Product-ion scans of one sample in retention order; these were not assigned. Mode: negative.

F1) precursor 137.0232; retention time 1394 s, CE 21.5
[137.023 = 100.0 | 108.020 = 13.7 | 93.045 = 12.6 | 93.033 = 86.8]

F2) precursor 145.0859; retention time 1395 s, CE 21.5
[145.085 = 4.4 | 116.927 = 3.7 | 116.919 = 10.4 | 115.919 = 100.0 | 101.932 = 6.3 | 101.059 = 6.8 | 100.932 = 47.8 | 99.925 = 4.8 | 99.080 = 3.1 | 83.049 = 5.2]

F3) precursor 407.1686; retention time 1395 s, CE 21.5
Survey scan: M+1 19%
[275.981 = 7.3 | 182.893 = 6.9 | 182.811 = 6.7 | 112.984 = 100.0 | 68.994 = 10.3]

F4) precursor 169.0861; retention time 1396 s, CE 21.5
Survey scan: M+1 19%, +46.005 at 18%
[169.086 = 39.9 | 164.981 = 3.5 | 138.954 = 3.8 | 126.100 = 4.0 | 125.096 = 100.0 | 125.059 = 10.1 | 97.064 = 6.7 | 71.049 = 7.1 | 70.987 = 20.8]

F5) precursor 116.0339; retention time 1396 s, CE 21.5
[100.925 = 6.1 | 99.924 = 100.0]

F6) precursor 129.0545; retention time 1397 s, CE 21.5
[129.054 = 25.6 | 101.023 = 24.1 | 99.924 = 34.8 | 85.028 = 55.9 | 70.040 = 27.3 | 70.035 = 100.0 | 50.989 = 10.7]

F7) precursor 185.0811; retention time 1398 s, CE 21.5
[185.081 = 80.1 | 167.071 = 6.9 | 156.894 = 100.0 | 142.133 = 9.1 | 141.091 = 84.3 | 140.899 = 67.7 | 125.096 = 20.8 | 123.080 = 9.7 | 118.979 = 6.5 | 97.064 = 7.1 | 73.890 = 8.2 | 68.893 = 7.8 | 57.074 = 6.1]

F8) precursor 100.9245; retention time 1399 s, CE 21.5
[101.023 = 0.6 | 100.932 = 100.0 | 100.925 = 35.7 | 99.924 = 34.5]

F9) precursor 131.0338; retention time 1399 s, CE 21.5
[131.034 = 24.2 | 113.925 = 100.0 | 99.924 = 26.9 | 87.044 = 46.5 | 85.064 = 15.3]

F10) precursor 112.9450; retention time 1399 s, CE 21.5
[68.994 = 100.0]

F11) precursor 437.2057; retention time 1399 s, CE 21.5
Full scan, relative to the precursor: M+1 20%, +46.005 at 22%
[325.392 = 3.3 | 112.984 = 100.0 | 69.022 = 79.6 | 68.994 = 8.0]

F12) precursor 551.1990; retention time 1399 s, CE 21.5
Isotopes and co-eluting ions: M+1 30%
[446.065 = 2.9 | 379.091 = 4.0 | 367.232 = 3.0 | 281.811 = 2.7 | 112.984 = 100.0 | 69.008 = 65.3 | 69.004 = 9.6 | 68.994 = 10.2]

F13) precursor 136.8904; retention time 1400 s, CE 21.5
[136.891 = 100.0 | 93.033 = 41.9 | 83.909 = 4.1]

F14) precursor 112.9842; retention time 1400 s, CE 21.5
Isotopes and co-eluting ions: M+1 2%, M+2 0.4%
[112.984 = 9.4 | 68.994 = 100.0]

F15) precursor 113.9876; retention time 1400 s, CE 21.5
[113.988 = 15.6 | 97.930 = 15.9 | 70.884 = 3.0 | 70.880 = 8.5 | 70.028 = 2.1 | 69.998 = 77.0 | 68.994 = 100.0 | 59.049 = 3.1]

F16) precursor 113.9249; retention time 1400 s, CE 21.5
[113.925 = 100.0 | 97.930 = 11.8 | 69.998 = 56.2 | 68.994 = 64.8 | 59.049 = 2.8 | 57.033 = 2.1]

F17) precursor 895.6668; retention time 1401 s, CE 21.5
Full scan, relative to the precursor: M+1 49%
[548.403 = 18.1 | 209.510 = 14.3 | 106.725 = 13.0 | 99.516 = 13.2 | 93.379 = 15.5 | 70.396 = 100.0 | 69.638 = 15.4 | 65.586 = 12.9]

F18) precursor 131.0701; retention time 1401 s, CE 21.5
[131.070 = 22.7 | 113.925 = 100.0 | 99.924 = 29.9 | 87.044 = 35.7 | 85.065 = 13.3 | 69.026 = 4.0]

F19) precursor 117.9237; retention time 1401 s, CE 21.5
[117.927 = 100.0 | 101.923 = 3.0 | 100.924 = 9.8 | 99.924 = 64.9]

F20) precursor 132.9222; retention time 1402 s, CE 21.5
[132.922 = 21.1 | 116.920 = 4.0 | 115.919 = 100.0 | 100.932 = 7.2]

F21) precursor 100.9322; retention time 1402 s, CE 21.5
[100.964 = 0.6 | 100.932 = 100.0 | 100.925 = 35.2 | 99.924 = 31.1]

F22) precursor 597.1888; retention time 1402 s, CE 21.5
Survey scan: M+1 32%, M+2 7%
[422.883 = 2.6 | 373.680 = 2.8 | 200.801 = 2.8 | 158.974 = 100.0 | 115.919 = 47.6 | 112.984 = 15.0 | 100.932 = 17.6 | 88.050 = 2.1 | 63.886 = 2.1]

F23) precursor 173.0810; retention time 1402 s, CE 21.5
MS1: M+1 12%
[173.081 = 100.0 | 145.086 = 3.5 | 129.878 = 8.7 | 129.091 = 6.3 | 129.055 = 3.1 | 116.927 = 9.3 | 115.919 = 10.1 | 111.080 = 57.5 | 99.924 = 11.5 | 70.901 = 5.1 | 70.897 = 10.3 | 59.012 = 7.4]

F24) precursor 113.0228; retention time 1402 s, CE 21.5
[68.994 = 100.0]

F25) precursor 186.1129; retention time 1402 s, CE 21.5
[186.113 = 100.0 | 158.892 = 20.2 | 143.053 = 2.1 | 142.897 = 13.3 | 142.123 = 2.6 | 141.904 = 2.7 | 127.888 = 2.7 | 125.096 = 50.0 | 56.939 = 2.2]

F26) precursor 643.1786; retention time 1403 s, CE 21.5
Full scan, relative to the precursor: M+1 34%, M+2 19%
[640.541 = 3.0 | 510.065 = 2.9 | 509.993 = 3.0 | 489.581 = 2.5 | 263.069 = 2.6 | 158.974 = 100.0 | 115.919 = 48.9 | 100.932 = 15.6 | 52.942 = 2.9]

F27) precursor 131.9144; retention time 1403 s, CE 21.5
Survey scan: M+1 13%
[115.919 = 100.0 | 100.932 = 7.5 | 99.924 = 7.8]

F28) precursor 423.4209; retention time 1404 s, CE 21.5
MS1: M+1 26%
[423.421 = 100.0 | 70.358 = 3.0]

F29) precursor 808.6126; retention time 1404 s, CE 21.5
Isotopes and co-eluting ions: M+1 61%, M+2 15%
[614.208 = 3.0 | 613.596 = 3.3 | 240.909 = 3.0 | 158.974 = 100.0 | 128.104 = 2.5 | 115.919 = 43.8 | 102.070 = 2.8 | 100.932 = 16.5]

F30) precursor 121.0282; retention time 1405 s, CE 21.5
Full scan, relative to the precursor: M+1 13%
[121.028 = 100.0 | 115.105 = 1.8 | 98.102 = 1.7 | 94.028 = 3.0 | 60.055 = 1.9]

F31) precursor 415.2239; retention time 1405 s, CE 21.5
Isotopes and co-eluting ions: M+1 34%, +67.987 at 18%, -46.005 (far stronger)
[295.031 = 10.6 | 86.661 = 10.3 | 86.278 = 10.7 | 78.970 = 8.6 | 71.628 = 9.2 | 70.143 = 100.0]

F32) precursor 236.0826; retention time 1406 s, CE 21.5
[236.083 = 23.3 | 204.939 = 19.3 | 203.940 = 19.7 | 178.040 = 100.0 | 176.025 = 77.8 | 174.009 = 30.7 | 146.938 = 9.7 | 107.925 = 9.9 | 103.919 = 19.7 | 91.930 = 27.8 | 90.931 = 7.0 | 87.924 = 8.6]

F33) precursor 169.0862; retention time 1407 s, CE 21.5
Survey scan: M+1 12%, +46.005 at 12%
[169.086 = 37.7 | 125.096 = 100.0 | 125.059 = 7.1 | 123.080 = 3.8 | 97.064 = 10.7 | 90.923 = 3.9 | 71.093 = 3.6 | 71.049 = 6.5 | 63.040 = 3.9]

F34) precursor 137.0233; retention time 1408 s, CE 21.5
[137.023 = 100.0 | 108.020 = 15.2 | 93.033 = 90.5]

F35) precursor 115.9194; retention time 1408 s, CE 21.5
[115.919 = 100.0 | 99.924 = 12.9 | 97.930 = 0.5]

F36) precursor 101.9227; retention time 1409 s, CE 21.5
[101.923 = 81.2 | 99.924 = 100.0 | 98.890 = 3.6 | 57.033 = 3.3]

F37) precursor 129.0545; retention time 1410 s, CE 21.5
[129.054 = 4.4 | 101.023 = 8.0 | 99.924 = 7.9 | 85.028 = 15.9 | 68.979 = 100.0]

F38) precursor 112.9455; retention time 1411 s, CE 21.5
[68.994 = 100.0]

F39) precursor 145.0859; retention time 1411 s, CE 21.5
[145.086 = 8.0 | 127.039 = 2.6 | 116.927 = 5.0 | 116.919 = 10.8 | 115.919 = 100.0 | 101.932 = 4.7 | 101.059 = 15.6 | 100.932 = 48.7 | 99.924 = 6.2 | 99.080 = 7.2 | 83.049 = 12.5]

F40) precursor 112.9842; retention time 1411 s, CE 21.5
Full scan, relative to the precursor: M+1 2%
[112.984 = 10.0 | 68.994 = 100.0]

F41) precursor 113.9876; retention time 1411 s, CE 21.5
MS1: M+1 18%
[113.987 = 16.5 | 112.035 = 2.8 | 97.930 = 9.3 | 70.028 = 5.7 | 69.998 = 79.7 | 68.994 = 100.0 | 59.049 = 5.1 | 57.033 = 3.7]

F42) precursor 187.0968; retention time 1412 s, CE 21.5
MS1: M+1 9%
[187.097 = 100.0 | 159.893 = 4.5 | 158.892 = 3.0 | 143.898 = 1.9 | 143.107 = 1.6 | 143.070 = 1.6 | 142.897 = 2.2 | 126.099 = 2.1 | 125.096 = 44.9]

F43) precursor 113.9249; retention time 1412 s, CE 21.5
[113.925 = 80.2 | 97.930 = 3.8 | 69.998 = 94.2 | 68.994 = 100.0 | 59.049 = 4.1]

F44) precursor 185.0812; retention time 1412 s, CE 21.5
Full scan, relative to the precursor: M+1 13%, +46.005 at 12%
[185.081 = 75.4 | 178.847 = 8.8 | 156.894 = 34.7 | 141.091 = 100.0 | 140.899 = 21.8 | 125.096 = 31.2 | 97.064 = 14.8 | 69.903 = 61.1 | 69.898 = 40.8]

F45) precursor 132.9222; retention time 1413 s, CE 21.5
[132.922 = 21.5 | 116.920 = 3.4 | 115.919 = 100.0 | 100.932 = 6.0]

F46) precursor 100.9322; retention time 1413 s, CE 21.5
[101.023 = 3.8 | 100.966 = 4.1 | 100.932 = 100.0 | 100.925 = 40.0 | 99.924 = 35.9]

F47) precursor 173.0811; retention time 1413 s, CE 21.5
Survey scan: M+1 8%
[173.081 = 100.0 | 129.091 = 6.5 | 111.080 = 57.4 | 59.012 = 2.9]

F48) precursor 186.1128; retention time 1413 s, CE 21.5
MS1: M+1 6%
[186.113 = 100.0 | 127.888 = 2.8 | 125.096 = 50.5 | 70.285 = 12.4 | 70.280 = 6.9 | 56.133 = 2.4]

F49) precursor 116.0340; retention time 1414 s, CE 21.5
[116.034 = 6.3 | 100.924 = 4.8 | 99.924 = 100.0 | 98.023 = 7.6 | 73.028 = 18.4 | 59.012 = 3.6]

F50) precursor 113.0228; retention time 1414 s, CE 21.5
[68.994 = 100.0]

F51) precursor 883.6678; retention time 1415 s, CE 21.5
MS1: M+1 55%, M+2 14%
[323.515 = 27.9 | 272.599 = 32.0 | 261.108 = 36.2 | 240.449 = 38.1 | 219.287 = 66.0 | 160.597 = 31.7 | 127.430 = 29.3 | 123.591 = 33.2 | 97.271 = 35.3 | 97.265 = 100.0 | 86.192 = 26.8 | 76.695 = 26.1]

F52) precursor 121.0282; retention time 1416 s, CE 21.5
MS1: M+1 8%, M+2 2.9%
[121.028 = 100.0 | 114.569 = 3.1 | 81.577 = 2.7 | 70.534 = 10.1 | 70.530 = 9.8 | 58.506 = 3.1]

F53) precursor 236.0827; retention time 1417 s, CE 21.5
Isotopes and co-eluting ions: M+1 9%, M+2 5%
[236.082 = 24.7 | 178.040 = 100.0 | 176.024 = 67.7 | 174.009 = 26.2 | 135.993 = 8.6 | 107.925 = 7.1 | 103.919 = 11.9 | 91.930 = 28.5 | 87.924 = 6.6 | 70.972 = 14.1 | 70.967 = 30.9]

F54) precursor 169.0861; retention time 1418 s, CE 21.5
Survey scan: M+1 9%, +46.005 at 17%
[169.086 = 43.3 | 125.096 = 100.0 | 125.059 = 11.3 | 115.026 = 5.4 | 97.064 = 6.4 | 71.049 = 10.7 | 68.044 = 5.5]

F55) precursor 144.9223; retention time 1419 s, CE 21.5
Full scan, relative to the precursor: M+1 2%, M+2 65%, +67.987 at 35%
[124.090 = 5.2 | 115.919 = 100.0 | 101.059 = 57.5 | 100.932 = 32.2 | 99.080 = 15.8 | 83.049 = 54.7]

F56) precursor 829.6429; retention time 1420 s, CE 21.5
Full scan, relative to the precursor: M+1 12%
[829.643 = 100.0 | 696.128 = 4.0 | 565.407 = 4.7 | 370.370 = 5.7 | 369.365 = 15.8 | 368.360 = 19.0 | 367.357 = 8.8 | 360.079 = 4.0 | 282.242 = 8.6 | 281.240 = 39.0 | 280.237 = 69.5 | 279.233 = 46.9 | 195.938 = 3.6 | 102.019 = 3.4 | 79.053 = 3.3 | 72.884 = 3.4 | 71.079 = 3.4 | 69.952 = 3.3]

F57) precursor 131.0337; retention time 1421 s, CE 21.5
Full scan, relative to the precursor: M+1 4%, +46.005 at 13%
[131.034 = 30.9 | 113.925 = 13.0 | 87.044 = 100.0 | 85.064 = 32.8]

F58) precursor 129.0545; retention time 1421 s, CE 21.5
[129.054 = 39.7 | 97.265 = 74.5 | 85.028 = 100.0 | 71.456 = 24.8 | 68.251 = 20.5 | 57.704 = 21.4]

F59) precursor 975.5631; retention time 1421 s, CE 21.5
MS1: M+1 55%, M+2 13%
[975.557 = 15.3 | 883.552 = 58.4 | 667.327 = 100.0 | 639.327 = 11.5 | 623.339 = 30.2 | 621.327 = 10.8 | 579.200 = 40.5 | 565.410 = 9.2 | 564.398 = 4.8 | 535.212 = 13.9 | 533.200 = 4.4 | 270.968 = 3.3 | 196.036 = 3.7 | 181.891 = 2.9 | 176.973 = 2.8 | 107.025 = 3.2 | 93.035 = 3.0]

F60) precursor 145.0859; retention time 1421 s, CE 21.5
[145.086 = 27.0 | 128.102 = 4.4 | 116.919 = 13.0 | 115.919 = 100.0 | 101.060 = 47.4 | 100.932 = 45.8 | 99.925 = 9.7 | 99.080 = 16.5 | 83.049 = 43.2]

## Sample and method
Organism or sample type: Solanum lycopersicum
MS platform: Thermo Q Exactive Plus Orbitrap
Preparation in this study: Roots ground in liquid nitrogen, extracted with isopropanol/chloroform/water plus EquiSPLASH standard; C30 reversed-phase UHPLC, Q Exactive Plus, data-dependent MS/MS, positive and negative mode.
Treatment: hypoxia (48 h waterlogging)
Strain: Moneymaker
Extract: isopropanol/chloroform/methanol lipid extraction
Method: C30 reversed phase, negative mode
Material: roots
Dataset: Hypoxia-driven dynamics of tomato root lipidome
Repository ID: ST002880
